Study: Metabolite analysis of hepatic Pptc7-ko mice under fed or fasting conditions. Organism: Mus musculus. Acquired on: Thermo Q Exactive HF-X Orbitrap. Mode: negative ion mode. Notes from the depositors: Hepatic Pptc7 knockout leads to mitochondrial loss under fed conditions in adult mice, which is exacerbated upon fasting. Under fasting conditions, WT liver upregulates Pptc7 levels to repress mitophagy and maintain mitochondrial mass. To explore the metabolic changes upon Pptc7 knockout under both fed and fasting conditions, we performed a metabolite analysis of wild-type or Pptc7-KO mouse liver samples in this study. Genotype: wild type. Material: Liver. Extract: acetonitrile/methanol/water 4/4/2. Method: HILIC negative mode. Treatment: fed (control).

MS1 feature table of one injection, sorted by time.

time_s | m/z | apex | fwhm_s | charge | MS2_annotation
33 | 197.963 | 1.1e7 | 3 | - |
33 | 337.039 | 7.7e6 | 3 | - |
33 | 764.552 | 7.2e6 | 2 | - |
33 | 395.244 | 6.6e6 | 2 | - |
33 | 333.008 | 6.6e6 | 2 | - |
34 | 321.044 | 6.8e8 | 3 | 1 |
34 | 200.989 | 2.2e7 | 2 | - |
34 | 202.054 | 1.1e7 | 2 | - |
34 | 492.279 | 9.4e6 | 3 | - |
34 | 514.284 | 3.6e9 | 2 | 1 |
34 | 512.269 | 2.2e9 | 2 | 1 |
34 | 498.290 | 1.9e9 | 2 | 1 |
34 | 496.275 | 4.0e8 | 2 | - |
34 | 747.519 | 3.9e7 | 2 | 1 |
34 | 529.284 | 1.4e7 | 2 | - |
34 | 819.519 | 1.0e7 | 2 | - |
34 | 480.279 | 9.7e6 | 2 | - |
34 | 865.504 | 9.3e6 | 2 | 1 |
34 | 773.534 | 7.8e6 | 2 | - |
34 | 817.505 | 7.1e6 | 2 | - |
34 | 494.295 | 7.1e6 | 3 | - |
35 | 242.176 | 1.2e7 | 2 | - |
35 | 385.224 | 8.5e6 | 2 | - |
35 | 515.031 | 6.7e6 | 2 | 1 |
35 | 297.134 | 1.5e7 | 3 | 1 | C15H21O6-
35 | 407.281 | 1.3e7 | 2 | 1 |
35 | 619.290 | 7.4e6 | 2 | - |
36 | 596.288 | 2.1e7 | 6 | 1 |
38 | 141.016 | 9.5e7 | 5 | 1 |
38 | 119.034 | 1.9e7 | 60 | 1 |
39 | 188.986 | 5.6e7 | 3 | 1 | C6H5O5S-
39 | 100.933 | 7.0e6 | 4 | - |
40 | 762.509 | 2.7e7 | 7 | 1 | PE 38:6, C43H74NO8P [M-H]-
40 | 766.540 | 1.0e7 | 8 | 1 |
40 | 885.551 | 1.0e7 | 5 | 1 |
40 | 738.509 | 9.1e6 | 7 | 1 | PE 36:4, C41H74NO8P [M-H]-
40 | 834.530 | 6.1e6 | 5 | 1 |
41 | 273.985 | 1.4e8 | 5 | 1 | C9H8NO5S2-
42 | 112.985 | 1.5e9 | 5 | 1 |
42 | 68.995 | 2.0e7 | 5 | - |
42 | 226.978 | 1.2e7 | 5 | 1 |
42 | 194.988 | 1.1e7 | 8 | 1 |
42 | 197.963 | 6.8e6 | 7 | - |
42 | 130.943 | 6.4e6 | 8 | - |
42 | 213.963 | 7.7e6 | 4 | 1 |
43 | 100.933 | 7.6e6 | 6 | - |
43 | 321.044 | 2.1e8 | 4 | 1 |
44 | 200.989 | 2.3e7 | 4 | 1 |
44 | 337.039 | 9.3e6 | 6 | 1 |
45 | 353.034 | 9.2e6 | 3 | 1 |
47 | 232.925 | 5.7e7 | 55 | - |
47 | 292.946 | 7.7e6 | 55 | - |
48 | 172.957 | 3.8e7 | 37 | - |
48 | 154.947 | 9.0e6 | 36 | - |
49 | 501.323 | 1.3e7 | 4 | 1 |
49 | 233.924 | 8.4e6 | 55 | - |
49 | 314.928 | 6.9e6 | 57 | - |
50 | 181.991 | 6.3e6 | 4 | 1 |
52 | 232.859 | 3.8e7 | 5 | 1 |
52 | 349.003 | 9.5e6 | 3 | 1 |
54 | 229.058 | 6.9e7 | 3 | 1 | C7H9N4O5-
57 | 244.897 | 1.1e7 | 4 | - |
57 | 146.908 | 8.2e6 | 15 | - |
58 | 297.135 | 4.2e7 | 3 | 1 | C15H21O6-
58 | 357.156 | 1.4e7 | 4 | 1 | C17H25O8-
59 | 124.991 | 8.0e6 | 6 | - |
61 | 114.935 | 1.4e7 | 6 | - |
61 | 242.176 | 1.2e7 | 15 | 1 | C13H24NO3-
63 | 114.935 | 1.4e7 | 4 | - |
63 | 510.254 | 1.1e7 | 8 | 1 |
63 | 333.008 | 9.8e6 | 4 | 1 |
65 | 496.275 | 6.0e7 | 13 | 1 |
65 | 129.055 | 6.2e6 | 9 | 1 |
65 | 531.300 | 6.1e6 | 25 | - |
68 | 747.519 | 8.4e6 | 5 | 1 | PG 34:1, C40H77O10P [M-H]-
70 | 134.046 | 7.0e6 | 7 | 1 |
70 | 111.019 | 8.3e6 | 8 | - |
71 | 196.028 | 1.0e7 | 19 | - |
72 | 82.953 | 2.7e7 | 6 | - |
72 | 84.950 | 9.6e6 | 6 | - |
74 | 123.901 | 9.0e6 | 32 | - |
75 | 114.935 | 1.7e7 | 13 | 1 |
76 | 126.904 | 6.0e6 | 4 | - |
78 | 116.934 | 7.2e6 | 23 | - |
79 | 110.957 | 4.4e7 | 5 | 1 |
80 | 114.935 | 1.4e7 | 18 | - |
81 | 110.975 | 1.1e8 | 5 | 1 |
83 | 512.269 | 3.4e8 | 20 | 1 |
85 | 212.002 | 9.3e7 | 5 | 1 | Indoxyl sulfate, C8H7NO4S [M-H]-
85 | 232.962 | 7.5e6 | 9 | 1 |
86 | 140.968 | 1.2e7 | 11 | - |
92 | 210.008 | 8.4e6 | 14 | 1 | C5H8NO6S-
93 | 498.290 | 3.4e8 | 20 | 1 |
93 | 580.293 | 6.8e6 | 14 | 1 |
94 | 279.996 | 1.4e7 | 5 | 1 | C8H10NO6S2-
96 | 244.897 | 2.0e7 | 8 | - |
96 | 143.991 | 9.0e6 | 28 | - |
97 | 146.965 | 7.2e7 | 10 | - |
103 | 114.935 | 1.4e7 | 22 | - |
104 | 140.968 | 1.1e7 | 6 | 1 | C2H5O3S2-
110 | 106.980 | 2.7e7 | 8 | 1 |
110 | 156.963 | 1.1e8 | 6 | 1 |
114 | 101.024 | 1.0e7 | 14 | - |
115 | 200.002 | 1.3e7 | 10 | 1 | C7H6NO4S-
116 | 121.029 | 8.5e6 | 13 | - |
118 | 514.285 | 1.0e9 | 22 | 1 |
118 | 596.288 | 1.5e7 | 27 | 1 |
118 | 517.285 | 1.1e7 | 22 | 1 |
121 | 210.044 | 7.0e6 | 11 | 1 | C6H12NO5S-
121 | 99.008 | 6.1e6 | 22 | - |
128 | 405.265 | 2.3e7 | 7 | 1 |
129 | 117.055 | 2.9e7 | 17 | 1 | C5H9O3-
130 | 116.928 | 2.4e7 | 30 | - |
134 | 222.026 | 8.3e6 | 15 | 1 |
134 | 99.008 | 5.0e7 | 7 | 1 |
134 | 131.034 | 3.9e7 | 7 | 1 |
134 | 255.233 | 3.1e7 | 52 | 1 |
134 | 172.097 | 9.3e6 | 18 | 1 |
134 | 73.028 | 6.8e6 | 5 | - |
135 | 232.925 | 1.3e8 | 16 | - |
135 | 310.902 | 6.4e7 | 13 | - |
135 | 292.892 | 6.3e7 | 13 | - |
135 | 292.946 | 2.0e7 | 16 | - |
135 | 233.924 | 1.9e7 | 16 | 1 |
135 | 283.264 | 1.9e7 | 38 | - |
135 | 370.869 | 1.6e7 | 10 | 1 |
135 | 154.947 | 1.5e7 | 19 | - |
135 | 404.034 | 1.5e7 | 9 | 1 |
135 | 234.922 | 1.4e7 | 15 | 1 |
135 | 311.902 | 1.3e7 | 11 | - |
135 | 293.891 | 1.3e7 | 11 | - |
135 | 312.899 | 9.5e6 | 10 | - |
135 | 294.888 | 8.5e6 | 11 | - |
135 | 227.023 | 8.5e6 | 8 | - |
135 | 407.281 | 6.3e6 | 14 | - |
137 | 232.979 | 7.8e6 | 21 | - |
138 | 434.862 | 1.0e7 | 18 | 1 |
138 | 374.895 | 6.6e6 | 22 | 1 |
141 | 314.928 | 1.1e7 | 22 | - |
142 | 140.009 | 8.4e6 | 10 | - |
144 | 134.046 | 7.1e7 | 24 | - |
144 | 112.985 | 8.1e6 | 71 | - |
144 | 326.111 | 3.2e7 | 22 | 1 |
144 | 195.087 | 1.2e7 | 21 | - |
144 | 266.090 | 9.9e6 | 24 | - |
149 | 208.065 | 1.2e7 | 16 | 1 |
149 | 114.935 | 6.8e6 | 17 | - |
150 | 329.085 | 1.4e7 | 18 | 1 |
150 | 596.288 | 1.3e7 | 22 | 1 |
151 | 302.066 | 8.7e6 | 12 | 1 |
164 | 114.935 | 6.3e6 | 2 | - |
164 | 117.055 | 1.8e7 | 30 | - |
169 | 114.935 | 6.9e6 | 226 | - |
170 | 103.003 | 7.9e6 | 25 | - |
172 | 75.008 | 9.3e6 | 26 | - |
178 | 512.269 | 2.4e8 | 31 | 1 |
179 | 594.273 | 7.6e6 | 31 | 1 |
183 | 116.928 | 6.6e6 | 217 | - |
184 | 254.982 | 3.2e7 | 19 | 1 | C6H7O9S-
193 | 135.030 | 9.4e7 | 23 | 1 | C5H3N4O-
198 | 243.062 | 8.1e7 | 24 | - |
198 | 303.084 | 6.5e6 | 24 | - |
199 | 306.058 | 4.0e7 | 25 | 1 |
199 | 325.065 | 6.8e6 | 22 | - |
200 | 244.066 | 8.3e6 | 22 | - |
200 | 381.007 | 6.8e6 | 24 | - |
202 | 331.079 | 9.4e6 | 14 | 1 |
207 | 87.008 | 8.7e7 | 34 | 1 |
213 | 140.986 | 7.2e6 | 4 | - |
216 | 140.986 | 1.4e7 | 4 | - |
220 | 140.986 | 1.6e7 | 3 | - | C2H5O5S-
222 | 140.986 | 1.9e7 | 5 | 1 | C2H5O5S-
226 | 140.986 | 1.5e7 | 6 | - |
229 | 516.288 | 1.5e7 | 79 | - |
248 | 151.025 | 2.0e8 | 25 | 1 | C5H3N4O2-
262 | 228.010 | 9.7e6 | 35 | 1 |
265 | 94.980 | 1.0e7 | 37 | - |
278 | 103.039 | 3.2e7 | 70 | - |
291 | 78.918 | 9.5e7 | 21 | - |
292 | 272.944 | 1.8e7 | 20 | 1 |
292 | 270.946 | 1.7e7 | 21 | - |
292 | 80.916 | 1.1e8 | 21 | - |
298 | 99.008 | 7.1e6 | 67 | 1 |
300 | 129.019 | 8.7e6 | 113 | - | C5H5O4-
301 | 173.009 | 1.2e7 | 86 | - |
306 | 111.008 | 5.9e6 | 67 | - |
312 | 516.288 | 7.9e6 | 6 | - |
318 | 223.082 | 3.2e7 | 23 | 1 | C8H15O7-
320 | 166.017 | 5.7e7 | 45 | 1 | C4H8NO4S-
320 | 163.061 | 6.4e6 | 22 | 1 | C6H11O5-
369 | 596.288 | 1.5e7 | 79 | 1 |
369 | 517.285 | 6.8e6 | 55 | - |
371 | 168.033 | 7.1e6 | 16 | 1 |
380 | 788.525 | 1.0e7 | 20 | 1 |
380 | 790.540 | 8.3e6 | 24 | 1 | PE 40:6, C45H78NO8P [M-H]-
390 | 514.285 | 5.6e8 | 61 | 1 |
390 | 766.540 | 2.4e7 | 18 | 1 |
390 | 764.522 | 1.6e7 | 19 | 1 |
393 | 762.509 | 5.9e7 | 15 | 1 | PE 38:6, C43H74NO8P [M-H]-
394 | 199.996 | 7.3e6 | 21 | 1 |
